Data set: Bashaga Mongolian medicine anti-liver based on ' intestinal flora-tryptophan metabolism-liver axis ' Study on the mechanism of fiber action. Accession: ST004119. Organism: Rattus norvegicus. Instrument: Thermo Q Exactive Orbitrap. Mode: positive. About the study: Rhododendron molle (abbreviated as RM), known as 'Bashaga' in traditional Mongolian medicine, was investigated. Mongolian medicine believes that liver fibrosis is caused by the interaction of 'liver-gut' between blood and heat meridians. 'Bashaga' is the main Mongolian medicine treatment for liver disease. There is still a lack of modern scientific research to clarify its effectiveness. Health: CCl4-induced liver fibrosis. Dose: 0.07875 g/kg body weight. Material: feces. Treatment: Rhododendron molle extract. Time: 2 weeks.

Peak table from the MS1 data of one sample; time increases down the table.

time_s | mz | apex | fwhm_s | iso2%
446 | 110.522 | 2.5e5 | 115 | -
448 | 421.310 | 2.1e6 | 11 | -
448 | 393.315 | 2.1e6 | 9 | -
448 | 281.248 | 1.8e6 | 9 | -
448 | 506.384 | 1.8e6 | 7 | -
448 | 479.313 | 1.7e6 | 7 | -
448 | 263.237 | 1.4e6 | 11 | -
448 | 488.373 | 1.1e6 | 9 | -
448 | 353.266 | 1.1e6 | 11 | -
448 | 358.368 | 1.1e6 | 9 | -
448 | 871.605 | 7.7e5 | 7 | -
448 | 417.297 | 5.5e5 | 9 | -
448 | 245.226 | 4.7e5 | 13 | -
448 | 217.159 | 4.6e5 | 25 | -
448 | 495.287 | 4.1e5 | 7 | -
448 | 295.263 | 4.0e5 | 9 | -
448 | 441.301 | 3.8e5 | 41 | -
448 | 143.040 | 3.4e5 | 32 | -
448 | 535.324 | 2.3e5 | 15 | -
448 | 171.993 | 2.2e5 | 22 | -
448 | 109.023 | 2.2e5 | 113 | -
450 | 455.315 | 1.0e6 | 15 | -
450 | 381.315 | 9.9e5 | 11 | -
450 | 314.305 | 4.9e5 | 11 | -
450 | 618.421 | 2.7e5 | 30 | -
450 | 331.708 | 2.4e5 | 35 | -
450 | 112.979 | 1.9e5 | 61 | -
450 | 192.976 | 1.9e5 | 41 | -
452 | 540.368 | 2.4e6 | 7 | -
452 | 417.336 | 2.1e6 | 13 | -
452 | 326.378 | 1.7e6 | 9 | -
452 | 401.342 | 1.7e6 | 11 | -
452 | 522.358 | 1.0e6 | 7 | -
452 | 344.352 | 6.2e5 | 11 | -
452 | 374.363 | 4.9e5 | 9 | -
452 | 348.326 | 2.9e5 | 9 | -
457 | 496.340 | 1.8e6 | 11 | -
457 | 310.690 | 8.6e5 | 9 | -
457 | 401.287 | 6.4e5 | 13 | -
457 | 314.342 | 3.9e5 | 17 | -
457 | 485.250 | 3.7e5 | 17 | -
457 | 311.258 | 2.4e5 | 15 | -
457 | 495.308 | 1.7e5 | 11 | -
459 | 404.283 | 1.2e6 | 7 | -
459 | 333.242 | 7.1e5 | 7 | -
459 | 347.221 | 6.5e5 | 11 | -
459 | 331.207 | 5.3e5 | 41 | -
459 | 890.495 | 3.7e5 | 17 | -
459 | 271.206 | 3.7e5 | 9 | -
459 | 307.226 | 3.5e5 | 35 | -
459 | 382.318 | 3.5e5 | 17 | -
459 | 574.395 | 2.9e5 | 26 | -
459 | 480.368 | 2.7e5 | 37 | -
459 | 437.305 | 2.5e5 | 41 | -
459 | 491.298 | 1.7e5 | 24 | -
459 | 142.977 | 1.6e5 | 17 | -
459 | 632.361 | 1.6e5 | 15 | -
461 | 644.421 | 2.3e6 | 13 | 10
461 | 333.203 | 8.4e5 | 11 | -
461 | 476.275 | 7.0e5 | 7 | -
461 | 421.346 | 6.9e5 | 11 | -
461 | 184.003 | 5.4e5 | 30 | -
461 | 273.221 | 5.2e5 | 11 | -
461 | 497.324 | 5.0e5 | 13 | -
461 | 445.331 | 4.6e5 | 19 | -
461 | 683.506 | 4.4e5 | 9 | -
461 | 601.312 | 2.9e5 | 17 | -
461 | 112.520 | 2.9e5 | 15 | -
461 | 649.376 | 2.8e5 | 13 | -
461 | 340.321 | 2.7e5 | 11 | -
461 | 316.183 | 2.6e5 | 11 | -
461 | 385.310 | 2.0e5 | 11 | -
461 | 195.994 | 1.9e5 | 102 | -
463 | 295.227 | 2.2e6 | 11 | -
463 | 313.237 | 2.7e5 | 15 | -
463 | 104.507 | 2.1e5 | 26 | -
463 | 311.185 | 2.0e5 | 52 | -
463 | 375.252 | 1.7e5 | 15 | -
466 | 371.258 | 1.3e6 | 9 | -
466 | 384.334 | 5.9e5 | 13 | -
466 | 728.406 | 5.6e5 | 26 | -
466 | 197.154 | 5.0e5 | 17 | -
466 | 365.320 | 4.5e5 | 17 | -
466 | 407.294 | 4.2e5 | 13 | -
466 | 356.352 | 4.2e5 | 9 | -
466 | 746.489 | 3.7e5 | 15 | -
466 | 459.311 | 3.2e5 | 15 | -
466 | 200.201 | 3.0e5 | 22 | -
466 | 465.298 | 2.6e5 | 13 | -
466 | 128.951 | 1.9e5 | 52 | -
468 | 658.400 | 2.1e6 | 13 | 9
468 | 291.195 | 6.5e5 | 9 | -
468 | 413.341 | 6.4e5 | 52 | -
468 | 663.356 | 6.3e5 | 9 | -
468 | 469.330 | 5.3e5 | 17 | -
468 | 257.211 | 5.2e5 | 9 | -
468 | 309.206 | 4.9e5 | 9 | -
468 | 111.541 | 4.9e5 | 54 | -
468 | 325.237 | 4.7e5 | 13 | -
468 | 331.188 | 4.1e5 | 11 | -
468 | 376.182 | 3.4e5 | 15 | -
468 | 733.361 | 3.4e5 | 11 | -
468 | 377.264 | 2.3e5 | 15 | -
468 | 151.148 | 2.2e5 | 24 | -
468 | 201.235 | 2.0e5 | 11 | -
468 | 412.366 | 2.0e5 | 48 | -
468 | 453.299 | 2.0e5 | 13 | -
468 | 661.405 | 1.9e5 | 39 | -
468 | 108.023 | 1.6e5 | 33 | -
470 | 370.189 | 2.1e6 | 9 | 38
470 | 352.216 | 2.1e6 | 9 | -
470 | 149.133 | 1.6e6 | 17 | -
470 | 163.148 | 1.5e6 | 17 | -
470 | 385.347 | 1.3e6 | 13 | -
470 | 135.117 | 1.3e6 | 17 | -
470 | 272.222 | 1.1e6 | 9 | -
470 | 197.125 | 9.8e5 | 9 | -
470 | 167.143 | 9.6e5 | 11 | -
470 | 368.188 | 9.5e5 | 9 | -
470 | 153.127 | 9.3e5 | 15 | -
470 | 185.154 | 9.2e5 | 11 | -
470 | 171.138 | 9.1e5 | 9 | -
470 | 389.305 | 8.9e5 | 11 | -
470 | 181.159 | 8.7e5 | 17 | -
470 | 303.232 | 8.4e5 | 17 | -
470 | 199.169 | 8.1e5 | 11 | -
470 | 300.254 | 7.8e5 | 9 | -
470 | 157.122 | 7.6e5 | 11 | -
470 | 139.112 | 7.4e5 | 17 | -
470 | 393.242 | 7.1e5 | 9 | -
470 | 143.107 | 6.9e5 | 11 | -
470 | 336.238 | 6.7e5 | 11 | -
470 | 123.117 | 6.0e5 | 26 | -
470 | 411.215 | 5.9e5 | 9 | -
470 | 195.175 | 5.0e5 | 17 | -
470 | 213.185 | 4.8e5 | 9 | -
470 | 129.091 | 4.8e5 | 13 | -
470 | 125.096 | 4.3e5 | 17 | -
470 | 296.258 | 4.2e5 | 13 | -
470 | 189.127 | 3.8e5 | 39 | -
470 | 115.076 | 3.1e5 | 17 | -
470 | 310.238 | 2.7e5 | 19 | -
470 | 206.130 | 2.7e5 | 13 | -
470 | 111.081 | 2.5e5 | 13 | -
470 | 321.257 | 2.3e5 | 9 | -
470 | 136.022 | 1.7e5 | 43 | -
472 | 518.322 | 1.8e6 | 9 | -
472 | 417.336 | 1.1e6 | 11 | -
472 | 367.336 | 3.7e5 | 22 | -
474 | 349.235 | 5.7e5 | 11 | -
474 | 309.242 | 4.8e5 | 11 | -
474 | 283.246 | 4.0e5 | 11 | -
474 | 461.326 | 2.8e5 | 61 | -
474 | 291.232 | 2.4e5 | 13 | -
474 | 267.232 | 2.2e5 | 24 | -
476 | 443.183 | 2.5e6 | 9 | -
476 | 465.165 | 1.7e6 | 9 | -
476 | 297.242 | 1.5e6 | 11 | -
476 | 501.356 | 9.5e5 | 30 | -
476 | 125.986 | 9.2e5 | 69 | -
476 | 407.331 | 6.0e5 | 11 | -
476 | 311.222 | 4.4e5 | 13 | -
476 | 343.298 | 3.2e5 | 13 | -
476 | 501.302 | 2.0e5 | 9 | -
476 | 196.017 | 1.8e5 | 48 | -
476 | 370.355 | 1.7e5 | 35 | -
478 | 311.258 | 1.7e6 | 9 | -
478 | 483.345 | 1.0e6 | 13 | -
478 | 293.247 | 9.8e5 | 20 | -
478 | 370.295 | 7.7e5 | 7 | -
478 | 261.221 | 7.5e5 | 11 | -
478 | 473.325 | 5.7e5 | 13 | -
478 | 368.316 | 4.8e5 | 9 | -
478 | 372.371 | 4.5e5 | 113 | -
478 | 367.300 | 4.5e5 | 13 | -
478 | 556.369 | 3.2e5 | 13 | -
478 | 316.183 | 2.5e5 | 9 | -
478 | 934.586 | 2.3e5 | 24 | -
478 | 952.596 | 1.8e5 | 13 | -
478 | 102.128 | 1.7e5 | 39 | -
478 | 201.234 | 1.7e5 | 56 | -
481 | 383.331 | 2.3e6 | 11 | -
481 | 358.368 | 2.2e6 | 11 | -
481 | 468.369 | 1.7e6 | 9 | -
481 | 310.690 | 4.8e5 | 13 | -
481 | 433.331 | 3.4e5 | 15 | -
481 | 123.049 | 2.2e5 | 43 | -
481 | 418.771 | 2.1e5 | 35 | -
481 | 327.232 | 2.1e5 | 17 | -
481 | 385.310 | 1.8e5 | 11 | -
481 | 277.180 | 1.7e5 | 30 | -
483 | 454.389 | 1.8e6 | 9 | -
483 | 455.352 | 8.0e5 | 15 | -
483 | 467.315 | 6.7e5 | 11 | -
483 | 344.352 | 5.5e5 | 13 | -
483 | 427.284 | 2.7e5 | 19 | -
483 | 432.318 | 1.7e5 | 35 | -
485 | 387.289 | 1.1e6 | 9 | -
485 | 421.310 | 1.1e6 | 9 | -
485 | 481.329 | 7.2e5 | 24 | -
485 | 369.279 | 7.1e5 | 9 | -
485 | 389.248 | 6.8e5 | 52 | -
485 | 170.060 | 5.4e5 | 7 | -
485 | 485.325 | 5.0e5 | 11 | -
485 | 369.315 | 3.4e5 | 17 | -
485 | 463.378 | 2.0e5 | 41 | -
485 | 253.097 | 1.7e5 | 37 | -
487 | 295.263 | 1.2e6 | 11 | -
487 | 360.228 | 6.0e5 | 28 | -
487 | 321.242 | 4.5e5 | 19 | -
487 | 447.347 | 4.1e5 | 24 | -
487 | 405.315 | 3.2e5 | 17 | -
487 | 339.289 | 2.4e5 | 41 | -
487 | 298.282 | 2.4e5 | 65 | -
487 | 225.029 | 2.2e5 | 59 | -
487 | 233.154 | 2.2e5 | 22 | -
487 | 948.536 | 2.2e5 | 9 | -
489 | 353.267 | 2.1e6 | 17 | 101
489 | 554.421 | 1.4e6 | 13 | -
489 | 144.066 | 1.1e6 | 13 | -
489 | 659.353 | 7.5e5 | 15 | -
489 | 282.279 | 5.7e5 | 13 | -
489 | 200.227 | 4.9e5 | 56 | -
489 | 331.284 | 4.5e5 | 11 | -
489 | 543.291 | 3.2e5 | 13 | -
489 | 309.258 | 2.8e5 | 13 | -
489 | 573.317 | 2.1e5 | 61 | -
489 | 484.275 | 2.1e5 | 30 | -
489 | 130.164 | 2.0e5 | 39 | -
489 | 306.251 | 2.0e5 | 17 | -
489 | 748.445 | 1.9e5 | 35 | -
489 | 681.336 | 1.8e5 | 9 | -
492 | 411.326 | 9.5e5 | 15 | -
492 | 337.274 | 8.3e5 | 13 | -
492 | 403.358 | 1.6e5 | 9 | -
494 | 312.362 | 2.3e6 | 22 | -
494 | 217.195 | 1.9e6 | 9 | -
494 | 423.326 | 1.9e6 | 15 | -
494 | 235.206 | 1.9e6 | 9 | -
494 | 393.261 | 1.2e6 | 15 | -
494 | 293.209 | 1.2e6 | 9 | -
494 | 385.346 | 1.1e6 | 15 | -
494 | 297.279 | 9.7e5 | 45 | -
494 | 368.173 | 7.9e5 | 9 | -
494 | 441.373 | 7.4e5 | 15 | -
494 | 327.268 | 6.3e5 | 15 | -
494 | 405.300 | 4.6e5 | 15 | -
494 | 323.258 | 4.1e5 | 19 | -
494 | 786.448 | 3.7e5 | 32 | -
494 | 205.123 | 2.9e5 | 13 | -
494 | 219.138 | 2.7e5 | 13 | -
496 | 175.148 | 2.0e6 | 11 | -
496 | 233.190 | 1.9e6 | 9 | -
496 | 189.164 | 1.9e6 | 11 | -
496 | 203.180 | 1.6e6 | 11 | -
496 | 187.148 | 1.6e6 | 11 | -
496 | 371.367 | 1.4e6 | 112 | -
496 | 207.174 | 1.4e6 | 11 | -
496 | 221.190 | 1.4e6 | 6 | -
496 | 201.164 | 1.3e6 | 11 | -
496 | 391.336 | 1.3e6 | 9 | -
496 | 215.179 | 1.3e6 | 9 | -
496 | 245.190 | 1.2e6 | 9 | -
496 | 133.101 | 1.2e6 | 11 | -
496 | 305.247 | 9.5e5 | 22 | -
496 | 204.138 | 9.1e5 | 9 | -
496 | 702.463 | 8.9e5 | 11 | -
496 | 259.206 | 7.6e5 | 11 | -
496 | 247.206 | 7.5e5 | 9 | -
496 | 229.195 | 7.3e5 | 11 | -
496 | 515.371 | 7.0e5 | 41 | -
496 | 313.252 | 6.4e5 | 6 | -
496 | 177.127 | 4.6e5 | 9 | -
496 | 217.159 | 4.4e5 | 13 | -
496 | 475.341 | 3.5e5 | 17 | -
496 | 647.448 | 3.5e5 | 22 | -
496 | 487.376 | 3.3e5 | 13 | -
496 | 468.384 | 3.1e5 | 6 | -
496 | 199.148 | 2.7e5 | 15 | -
496 | 493.293 | 2.6e5 | 22 | -
496 | 151.148 | 2.5e5 | 24 | -
496 | 804.531 | 2.2e5 | 9 | -
496 | 287.237 | 2.2e5 | 11 | -
496 | 130.164 | 2.1e5 | 82 | -
496 | 142.984 | 1.9e5 | 33 | -
496 | 489.319 | 1.8e5 | 17 | -
496 | 511.303 | 1.8e5 | 26 | -
496 | 475.283 | 1.7e5 | 24 | -
496 | 513.319 | 1.6e5 | 19 | -
496 | 191.143 | 1.6e5 | 19 | -
498 | 359.294 | 2.3e6 | 9 | -
498 | 302.693 | 2.1e6 | 6 | -
498 | 221.154 | 2.1e6 | 9 | -
498 | 219.174 | 1.8e6 | 11 | -
498 | 161.133 | 1.6e6 | 13 | -
498 | 716.442 | 1.5e6 | 13 | -
498 | 231.174 | 1.5e6 | 9 | -
498 | 466.368 | 1.3e6 | 6 | -
498 | 343.263 | 1.3e6 | 6 | -
498 | 147.117 | 1.1e6 | 11 | -
498 | 515.335 | 9.3e5 | 9 | -
498 | 173.133 | 8.8e5 | 11 | -
498 | 121.101 | 8.8e5 | 13 | -
498 | 191.179 | 8.7e5 | 11 | -
498 | 159.117 | 8.3e5 | 11 | -
498 | 383.294 | 7.7e5 | 9 | -
498 | 337.237 | 7.4e5 | 6 | -
498 | 397.310 | 7.2e5 | 13 | -
498 | 487.340 | 7.1e5 | 9 | -
498 | 119.086 | 7.1e5 | 13 | -
498 | 109.102 | 7.0e5 | 28 | -
498 | 247.169 | 6.6e5 | 9 | -
498 | 145.101 | 6.1e5 | 11 | -
498 | 377.320 | 5.8e5 | 13 | -
498 | 131.086 | 4.6e5 | 11 | -
498 | 205.195 | 4.6e5 | 11 | -
498 | 185.133 | 4.5e5 | 9 | -
498 | 337.205 | 4.3e5 | 22 | -
498 | 261.185 | 4.3e5 | 11 | -
498 | 407.315 | 4.2e5 | 17 | -
498 | 552.403 | 4.0e5 | 15 | -
498 | 329.247 | 3.9e5 | 15 | -
498 | 464.288 | 3.9e5 | 22 | -
498 | 721.396 | 3.4e5 | 9 | -
498 | 465.357 | 3.1e5 | 22 | -
498 | 105.070 | 2.9e5 | 35 | -
498 | 203.143 | 2.7e5 | 22 | -
498 | 427.267 | 2.7e5 | 19 | -
498 | 193.122 | 2.5e5 | 17 | -
498 | 389.268 | 2.5e5 | 13 | -
498 | 719.447 | 2.3e5 | 30 | -
498 | 453.298 | 2.3e5 | 26 | -
498 | 465.297 | 2.2e5 | 13 | -
498 | 132.081 | 2.1e5 | 19 | -
500 | 480.345 | 1.1e6 | 9 | -
500 | 608.431 | 8.3e5 | 6 | -
500 | 166.991 | 1.9e5 | 102 | -
500 | 112.967 | 1.8e5 | 89 | -
502 | 295.227 | 2.0e6 | 24 | -
502 | 317.209 | 1.8e6 | 19 | -
502 | 482.361 | 7.3e5 | 11 | -
502 | 429.337 | 6.3e5 | 61 | -
502 | 418.298 | 4.6e5 | 13 | -
502 | 265.180 | 3.0e5 | 17 | -
502 | 412.342 | 2.7e5 | 17 | -
502 | 306.191 | 2.0e5 | 89 | -
504 | 377.269 | 6.2e5 | 22 | -
504 | 484.385 | 5.0e5 | 9 | -
504 | 241.253 | 4.4e5 | 11 | -
504 | 267.232 | 3.0e5 | 19 | -
504 | 327.232 | 1.9e5 | 13 | -
507 | 372.383 | 1.9e6 | 9 | -
507 | 455.315 | 1.5e6 | 9 | -
507 | 471.346 | 8.1e5 | 9 | -
507 | 440.358 | 8.1e5 | 9 | -
507 | 396.332 | 6.7e5 | 11 | -
507 | 468.308 | 6.6e5 | 15 | -
507 | 413.266 | 5.4e5 | 13 | -
507 | 630.441 | 5.0e5 | 9 | -
507 | 312.253 | 4.7e5 | 26 | -
507 | 463.342 | 3.5e5 | 73 | -
507 | 375.251 | 3.0e5 | 26 | -
507 | 431.352 | 2.6e5 | 24 | -
507 | 459.310 | 2.4e5 | 26 | -
507 | 522.452 | 2.1e5 | 11 | -
507 | 139.148 | 1.8e5 | 9 | -
507 | 495.308 | 1.7e5 | 48 | -
507 | 507.368 | 1.6e5 | 24 | -
509 | 341.284 | 1.2e6 | 13 | -
509 | 439.320 | 1.2e6 | 15 | -
509 | 179.143 | 1.2e6 | 22 | -
509 | 149.133 | 1.1e6 | 24 | -
509 | 396.204 | 1.1e6 | 11 | -
509 | 635.455 | 1.0e6 | 13 | -
509 | 378.231 | 1.0e6 | 13 | -
509 | 373.273 | 9.0e5 | 50 | -
509 | 163.148 | 8.8e5 | 13 | -
509 | 197.154 | 7.5e5 | 11 | -
509 | 165.128 | 7.3e5 | 13 | -
509 | 211.169 | 7.3e5 | 11 | -
509 | 225.185 | 6.3e5 | 11 | -
509 | 221.226 | 6.0e5 | 11 | -
509 | 335.279 | 6.0e5 | 9 | -
509 | 463.282 | 5.8e5 | 9 | -
509 | 185.154 | 5.7e5 | 11 | -
509 | 151.112 | 5.5e5 | 15 | -
509 | 111.117 | 5.2e5 | 22 | -
509 | 181.159 | 5.1e5 | 22 | -
509 | 343.222 | 4.9e5 | 13 | -
509 | 171.138 | 4.7e5 | 11 | -
509 | 169.122 | 4.7e5 | 11 | -
509 | 499.340 | 4.6e5 | 13 | -
509 | 179.180 | 4.6e5 | 11 | -
509 | 313.235 | 4.6e5 | 11 | -
509 | 167.143 | 4.5e5 | 15 | -
509 | 398.200 | 4.4e5 | 9 | -
509 | 183.138 | 4.4e5 | 11 | -
509 | 394.203 | 3.9e5 | 11 | -
509 | 125.133 | 3.9e5 | 13 | -
509 | 165.164 | 3.8e5 | 24 | -
